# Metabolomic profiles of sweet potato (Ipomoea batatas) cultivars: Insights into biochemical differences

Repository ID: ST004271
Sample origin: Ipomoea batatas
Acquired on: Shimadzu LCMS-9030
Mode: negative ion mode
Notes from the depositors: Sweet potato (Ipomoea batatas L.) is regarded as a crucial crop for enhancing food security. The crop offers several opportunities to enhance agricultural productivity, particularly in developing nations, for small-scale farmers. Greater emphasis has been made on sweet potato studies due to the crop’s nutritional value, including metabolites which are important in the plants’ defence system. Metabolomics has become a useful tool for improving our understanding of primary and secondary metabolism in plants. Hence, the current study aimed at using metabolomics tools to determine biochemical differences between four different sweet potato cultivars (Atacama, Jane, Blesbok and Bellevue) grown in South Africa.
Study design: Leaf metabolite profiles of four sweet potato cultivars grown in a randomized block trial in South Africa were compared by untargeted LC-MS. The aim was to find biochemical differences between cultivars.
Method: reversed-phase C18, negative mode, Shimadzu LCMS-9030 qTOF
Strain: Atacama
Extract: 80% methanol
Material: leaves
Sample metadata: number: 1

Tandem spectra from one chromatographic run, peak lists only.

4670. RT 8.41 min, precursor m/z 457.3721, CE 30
strong (>30%): 385.3150
medium (5-30%): 313.2579 367.3046 457.3730
weak (<5%): 295.2444

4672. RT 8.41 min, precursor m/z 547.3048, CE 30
strong (>30%): 379.2856
medium (5-30%): 347.2592

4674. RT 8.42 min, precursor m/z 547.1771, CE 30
strong (>30%): 379.2859
medium (5-30%): 347.2596
weak (<5%): 185.0211

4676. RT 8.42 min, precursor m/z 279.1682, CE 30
strong (>30%): 106.6554 148.2946

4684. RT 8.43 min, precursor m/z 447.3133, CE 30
strong (>30%): 279.2333

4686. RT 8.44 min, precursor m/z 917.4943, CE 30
strong (>30%): 279.2326 447.2521 917.4949
weak (<5%): 749.4783

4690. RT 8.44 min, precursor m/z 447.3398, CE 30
strong (>30%): 279.2333
weak (<5%): 185.0219

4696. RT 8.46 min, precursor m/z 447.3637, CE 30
strong (>30%): 279.2332
weak (<5%): 185.0217

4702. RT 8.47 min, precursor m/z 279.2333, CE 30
strong (>30%): 279.2330

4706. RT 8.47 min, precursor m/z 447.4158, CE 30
strong (>30%): 279.2333
weak (<5%): 185.0220

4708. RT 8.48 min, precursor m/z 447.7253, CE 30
strong (>30%): 279.2333 280.2365
weak (<5%): 110.9851 185.0226

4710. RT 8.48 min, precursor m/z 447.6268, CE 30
strong (>30%): 279.2332
weak (<5%): 280.2356

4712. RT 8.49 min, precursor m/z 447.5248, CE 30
strong (>30%): 279.2334
weak (<5%): 185.0220

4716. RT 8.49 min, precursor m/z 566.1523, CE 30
strong (>30%): 193.9077 530.1730
medium (5-30%): 110.9852 163.8965 177.9126 219.9229 235.9175 249.9335 279.2314 280.2368 441.1525
weak (<5%): 194.9158

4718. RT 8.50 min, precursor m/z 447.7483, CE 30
strong (>30%): 279.2333 280.2365
weak (<5%): 185.0225

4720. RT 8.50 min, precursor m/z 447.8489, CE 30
strong (>30%): 280.2366
medium (5-30%): 279.2333

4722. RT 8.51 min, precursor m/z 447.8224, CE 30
strong (>30%): 280.2365
medium (5-30%): 279.2334

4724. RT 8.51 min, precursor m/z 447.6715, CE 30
strong (>30%): 279.2332
medium (5-30%): 280.2365
weak (<5%): 185.0221

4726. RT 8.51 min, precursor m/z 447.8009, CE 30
strong (>30%): 280.2366
medium (5-30%): 279.2332

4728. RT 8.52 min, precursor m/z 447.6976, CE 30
strong (>30%): 279.2331 280.2366
weak (<5%): 185.0215

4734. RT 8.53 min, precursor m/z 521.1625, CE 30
strong (>30%): 163.9014 164.9039 178.8840 193.9077 194.9156 210.9108 249.9331 250.9417 266.9368 521.1608
medium (5-30%): 178.9197 196.8963 220.9304 248.9287 250.0609 267.9468

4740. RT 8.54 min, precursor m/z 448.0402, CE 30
strong (>30%): 280.2366
medium (5-30%): 279.2333
weak (<5%): 185.0223

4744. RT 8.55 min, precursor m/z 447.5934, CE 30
strong (>30%): 279.2333

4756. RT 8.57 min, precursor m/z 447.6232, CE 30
strong (>30%): 279.2332
weak (<5%): 280.2346

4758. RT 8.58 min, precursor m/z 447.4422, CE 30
strong (>30%): 279.2332
weak (<5%): 185.0224

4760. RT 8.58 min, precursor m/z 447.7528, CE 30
strong (>30%): 279.2334 280.2365
weak (<5%): 185.0223

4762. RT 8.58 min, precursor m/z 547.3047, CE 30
strong (>30%): 164.9052 178.8842 193.9077 379.2856
medium (5-30%): 110.9840 167.0113 178.9203 194.9153 210.9112 236.9252 248.9268 249.9347 250.9418 266.9371 267.9463 279.2330 347.2597 511.1559 529.1678
weak (<5%): 100.9333 150.9798 163.8973 164.9950 177.9127 206.9152 252.9220 379.1581 499.1559

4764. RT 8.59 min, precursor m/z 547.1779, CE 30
strong (>30%): 164.9046 178.8842 193.9077 379.2856
medium (5-30%): 110.9850 151.0168 164.9960 167.0118 178.9209 194.9154 196.8951 206.9153 210.9104 248.9269 249.9338 250.9420 252.9209 266.9368 267.9448 279.2322 347.2600 379.1599 511.1550 529.1674 547.1777
weak (<5%): 163.8964 236.9257 499.1546

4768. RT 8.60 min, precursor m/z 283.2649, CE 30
strong (>30%): 283.2650

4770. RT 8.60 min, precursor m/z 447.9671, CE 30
strong (>30%): 280.2366
medium (5-30%): 279.2332

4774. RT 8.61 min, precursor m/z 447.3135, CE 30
strong (>30%): 279.2335
weak (<5%): 185.0220 279.3024

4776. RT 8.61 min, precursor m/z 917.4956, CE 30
strong (>30%): 279.2335 447.2529 917.4952
weak (<5%): 749.4761

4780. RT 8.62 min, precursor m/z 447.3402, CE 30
strong (>30%): 279.2334
weak (<5%): 185.0221 279.3024

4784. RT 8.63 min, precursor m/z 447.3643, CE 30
strong (>30%): 279.2334
weak (<5%): 185.0219 279.3024

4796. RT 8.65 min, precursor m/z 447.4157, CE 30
strong (>30%): 279.2333
weak (<5%): 185.0222

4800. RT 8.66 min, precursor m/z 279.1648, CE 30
strong (>30%): 104.3600

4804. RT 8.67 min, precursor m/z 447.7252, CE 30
strong (>30%): 279.2333 280.2368
weak (<5%): 185.0225

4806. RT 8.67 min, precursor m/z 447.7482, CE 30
strong (>30%): 279.2333 280.2367
weak (<5%): 185.0224

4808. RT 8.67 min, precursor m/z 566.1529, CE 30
strong (>30%): 193.9086 530.1716
medium (5-30%): 100.9074 177.9109 194.9147 235.9180 249.9350 279.2318 441.1550 456.1350

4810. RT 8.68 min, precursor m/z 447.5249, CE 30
strong (>30%): 279.2334
weak (<5%): 185.0222

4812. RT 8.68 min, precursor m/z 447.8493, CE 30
strong (>30%): 280.2367
medium (5-30%): 279.2333
weak (<5%): 185.0221

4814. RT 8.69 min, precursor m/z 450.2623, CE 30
strong (>30%): 280.2370 281.2395 282.2425
medium (5-30%): 164.9840 279.2335

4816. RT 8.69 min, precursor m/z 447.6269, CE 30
strong (>30%): 279.2332
weak (<5%): 280.2358

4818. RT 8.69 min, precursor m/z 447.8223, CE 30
strong (>30%): 280.2366
medium (5-30%): 279.2333

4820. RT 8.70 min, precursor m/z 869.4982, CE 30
strong (>30%): 185.0226 279.2328 421.2370 447.2526
medium (5-30%): 253.2174

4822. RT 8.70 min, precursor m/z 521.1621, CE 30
strong (>30%): 164.9040 178.8828 178.9219 193.9076 194.9150 250.9420 266.9361 521.1617
medium (5-30%): 100.9338 110.9851 116.9273 178.0166 180.9012 204.9357 220.9308 236.9225 249.9337 267.9468 284.9443

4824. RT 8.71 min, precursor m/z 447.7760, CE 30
strong (>30%): 280.2366
medium (5-30%): 279.2331
weak (<5%): 185.0222

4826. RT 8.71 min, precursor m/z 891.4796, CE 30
strong (>30%): 185.0229 279.2325 421.2371 447.2528 891.4780
medium (5-30%): 253.2166

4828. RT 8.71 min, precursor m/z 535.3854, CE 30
strong (>30%): 489.3835

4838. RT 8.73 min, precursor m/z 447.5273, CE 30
strong (>30%): 279.2333

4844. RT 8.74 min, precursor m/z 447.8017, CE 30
strong (>30%): 280.2367
medium (5-30%): 279.2335
weak (<5%): 185.0224
